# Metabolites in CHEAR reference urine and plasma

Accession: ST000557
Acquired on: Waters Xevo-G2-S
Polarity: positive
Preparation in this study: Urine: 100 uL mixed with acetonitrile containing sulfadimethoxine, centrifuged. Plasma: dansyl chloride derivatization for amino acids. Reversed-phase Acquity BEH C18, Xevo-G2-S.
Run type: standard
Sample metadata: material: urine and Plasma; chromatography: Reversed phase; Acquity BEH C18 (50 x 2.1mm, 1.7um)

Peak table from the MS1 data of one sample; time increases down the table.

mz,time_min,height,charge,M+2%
284.202,5.91,2.9e2,-,-
100.508,5.91,2.7e2,-,-
151.030,5.91,2.3e2,-,-
296.022,5.91,2.2e2,-,-
401.847,5.91,2.0e2,-,-
194.113,5.93,5.1e2,-,-
287.896,5.93,4.2e2,-,-
201.984,5.93,3.8e2,-,-
103.956,5.93,2.5e2,-,-
187.954,5.93,1.9e2,-,-
170.092,5.93,1.6e2,-,-
288.885,5.93,1.3e2,-,-
149.954,5.95,4.8e2,-,-
179.009,5.95,4.1e2,-,-
256.908,5.95,3.8e2,-,-
296.864,5.95,2.8e2,-,-
138.999,5.95,2.5e2,-,-
174.092,5.95,2.0e2,-,-
304.911,5.95,1.6e2,-,-
237.050,5.96,4.1e2,-,-
172.954,5.96,3.9e2,-,-
278.890,5.96,3.2e2,-,-
130.008,5.96,3.2e2,-,-
108.069,5.96,2.7e2,-,-
239.145,5.96,2.1e2,-,-
159.970,5.98,5.0e2,-,-
287.881,5.98,4.2e2,-,-
328.230,5.98,3.4e2,-,-
118.093,5.98,2.3e2,-,-
331.886,6.00,4.2e2,-,-
109.518,6.00,4.2e2,-,-
112.522,6.00,3.1e2,-,-
356.845,6.00,2.6e2,-,-
184.004,6.00,2.2e2,-,-
264.932,6.02,4.2e2,-,-
179.014,6.02,3.5e2,-,-
132.035,6.02,3.2e2,-,-
337.105,6.02,3.0e2,-,-
562.363,6.02,2.7e2,-,-
258.912,6.02,2.6e2,-,-
370.835,6.02,2.5e2,-,-
200.983,6.03,3.0e2,-,-
331.898,6.03,3.0e2,-,-
133.059,6.03,2.9e2,-,-
557.296,6.03,2.2e2,-,-
114.012,6.03,2.1e2,-,-
132.042,6.03,2.0e2,-,-
142.977,6.03,1.9e2,-,-
113.962,6.03,1.6e2,-,-
171.992,6.05,4.3e2,-,-
187.963,6.05,3.1e2,-,-
344.227,6.05,2.2e2,-,-
102.542,6.05,2.0e2,-,-
272.900,6.05,2.0e2,-,-
143.980,6.07,4.1e2,-,-
205.973,6.07,2.8e2,-,-
253.077,6.07,2.4e2,-,-
267.928,6.07,2.2e2,-,-
100.512,6.07,1.9e2,-,-
290.034,6.08,3.9e2,-,-
284.925,6.08,3.4e2,-,-
305.165,6.08,3.1e2,-,-
145.979,6.08,2.4e2,-,-
185.986,6.08,2.2e2,-,-
143.959,6.08,2.2e2,-,-
254.063,6.08,2.2e2,-,-
520.335,6.08,2.1e2,-,-
322.890,6.10,3.4e2,-,-
372.258,6.10,2.9e2,-,-
223.985,6.10,2.8e2,-,-
176.973,6.10,2.5e2,-,-
256.920,6.10,1.7e2,-,-
111.516,6.12,4.8e2,-,-
142.985,6.12,4.1e2,-,-
135.985,6.12,3.3e2,-,-
278.893,6.12,3.2e2,-,-
199.986,6.12,2.7e2,-,-
172.966,6.12,2.2e2,-,-
178.124,6.12,2.2e2,-,-
104.109,6.13,3.8e2,-,-
132.037,6.13,3.3e2,-,-
256.913,6.13,3.3e2,-,-
353.843,6.13,2.7e2,-,-
96.958,6.13,2.5e2,-,-
143.997,6.13,2.2e2,-,-
388.268,6.13,2.0e2,-,-
128.950,6.13,1.9e2,-,-
102.534,6.15,4.8e2,-,-
201.975,6.15,4.3e2,-,-
156.966,6.15,4.2e2,-,-
186.019,6.15,4.1e2,-,-
176.960,6.15,2.9e2,-,-
133.032,6.15,2.1e2,-,-
328.244,6.15,1.8e2,-,-
494.810,6.15,1.3e2,-,-
267.942,6.17,4.8e2,-,-
176.945,6.17,3.8e2,-,-
174.946,6.17,2.9e2,-,-
242.283,6.17,2.8e2,-,-
432.262,6.17,2.6e2,-,-
187.956,6.17,2.5e2,-,-
261.128,6.18,5.2e2,-,-
181.988,6.18,4.2e2,-,-
183.985,6.18,3.9e2,-,-
144.991,6.18,3.9e2,-,-
172.976,6.18,2.6e2,-,-
287.905,6.18,2.6e2,-,-
349.202,6.18,1.3e2,-,-
113.021,6.20,4.3e2,-,-
99.510,6.20,3.9e2,-,-
90.506,6.20,3.0e2,-,-
184.951,6.20,2.7e2,-,-
236.922,6.20,2.6e2,-,-
180.949,6.20,2.4e2,-,-
102.013,6.20,1.6e2,-,-
88.074,6.20,1.3e2,-,-
112.514,6.22,3.4e2,-,-
200.989,6.22,2.5e2,-,-
614.449,6.24,5.1e2,-,-
280.094,6.24,3.7e2,-,-
557.270,6.24,3.7e2,-,-
224.136,6.24,3.4e2,-,-
285.913,6.24,3.4e2,-,-
190.980,6.24,3.1e2,-,-
184.001,6.24,3.0e2,-,-
172.970,6.24,2.8e2,-,-
388.252,6.26,2.9e2,-,-
107.058,6.26,2.7e2,-,-
224.120,6.26,2.7e2,-,-
344.218,6.26,2.6e2,-,-
100.509,6.26,2.2e2,-,-
190.974,6.26,1.7e2,-,-
149.955,6.27,4.5e2,-,-
305.151,6.27,2.6e2,-,-
192.978,6.27,2.3e2,-,-
114.016,6.29,4.8e2,-,-
177.971,6.29,3.7e2,-,-
264.930,6.29,3.5e2,-,-
199.990,6.29,2.6e2,-,-
303.907,6.29,1.7e2,-,-
142.993,6.31,4.3e2,-,-
296.859,6.31,3.4e2,-,-
184.957,6.31,2.9e2,-,-
140.965,6.31,2.8e2,-,-
131.159,6.31,2.5e2,-,-
90.528,6.31,2.3e2,-,-
205.958,6.32,4.7e2,-,-
110.014,6.32,4.5e2,-,-
349.181,6.32,4.1e2,-,-
146.978,6.32,3.4e2,-,-
112.518,6.32,3.2e2,-,-
171.140,6.32,2.5e2,-,-
172.980,6.32,1.6e2,-,-
306.882,6.34,4.3e2,-,-
108.071,6.34,3.9e2,-,-
165.990,6.34,3.0e2,-,-
284.198,6.34,2.6e2,-,-
274.280,6.34,2.1e2,-,-
224.131,6.34,1.5e2,-,-
257.936,6.34,1.3e2,-,-
287.884,6.36,3.9e2,-,-
331.895,6.36,3.7e2,-,-
393.205,6.36,3.7e2,-,-
143.993,6.36,2.2e2,-,-
151.033,6.38,4.3e2,-,-
288.925,6.38,4.2e2,-,-
225.922,6.38,3.6e2,-,-
132.538,6.38,2.7e2,-,-
165.985,6.38,2.5e2,-,-
288.893,6.38,2.0e2,-,-
130.958,6.38,1.9e2,-,-
174.965,6.39,5.0e2,-,-
255.939,6.39,5.0e2,-,-
361.189,6.39,4.2e2,-,-
172.960,6.39,3.9e2,-,-
264.938,6.39,3.5e2,-,-
208.103,6.39,2.7e2,-,-
224.124,6.39,2.2e2,-,-
353.818,6.39,1.8e2,-,-
304.887,6.39,1.8e2,-,-
280.097,6.41,4.8e2,-,-
239.147,6.41,3.7e2,-,-
184.110,6.41,3.2e2,-,-
205.970,6.41,3.1e2,-,-
282.905,6.41,3.1e2,-,-
392.816,6.41,3.0e2,-,-
180.951,6.41,2.5e2,-,-
290.035,6.41,2.3e2,-,-
217.106,6.43,4.7e2,-,-
123.049,6.43,4.5e2,-,-
286.920,6.43,3.9e2,-,-
199.985,6.43,3.0e2,-,-
99.518,6.43,2.5e2,-,-
557.307,6.43,2.5e2,-,-
171.985,6.43,2.1e2,-,-
156.969,6.44,4.6e2,-,-
256.912,6.44,4.0e2,-,-
130.005,6.44,3.3e2,-,-
460.317,6.44,3.1e2,-,-
229.126,6.44,2.9e2,-,-
